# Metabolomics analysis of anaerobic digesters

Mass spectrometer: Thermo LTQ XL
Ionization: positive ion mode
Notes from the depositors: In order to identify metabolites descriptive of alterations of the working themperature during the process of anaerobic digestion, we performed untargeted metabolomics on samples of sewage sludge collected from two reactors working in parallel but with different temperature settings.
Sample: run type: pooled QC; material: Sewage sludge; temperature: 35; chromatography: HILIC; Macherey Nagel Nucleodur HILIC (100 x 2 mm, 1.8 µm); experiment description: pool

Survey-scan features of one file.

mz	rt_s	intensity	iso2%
320.117	600	1.9e4	-
613.639	600	1.5e4	-
370.295	601	2.2e4	-
207.159	601	1.2e4	-
303.108	602	2.0e4	-
269.105	602	1.3e4	-
303.051	603	5.8e4	-
643.083	603	1.6e4	-
303.011	603	9.2e3	-
268.096	604	5.8e4	-
364.091	604	2.7e4	-
502.373	605	1.5e4	-
325.072	606	2.4e4	-
458.347	606	1.7e4	-
324.086	606	1.3e4	-
401.036	606	1.1e4	-
222.112	607	1.1e4	-
165.109	608	2.6e5	-
268.103	608	9.3e4	-
164.107	609	7.2e4	-
606.132	609	2.6e4	-
197.059	609	2.2e4	-
260.160	609	1.6e4	-
287.121	609	1.1e4	-
87.055	609	1.1e4	-
306.264	609	1.0e4	-
303.060	610	1.2e5	-
164.102	610	2.8e4	-
229.154	610	2.7e4	-
341.023	611	3.1e5	5
286.125	611	1.8e4	-
279.159	611	1.4e4	-
79.989	611	3.3e5	-
119.089	611	2.0e4	-
165.109	612	2.8e5	-
288.117	612	3.8e4	-
571.219	612	2.3e4	-
226.122	612	2.1e4	-
643.085	612	1.6e4	-
270.093	612	1.4e4	-
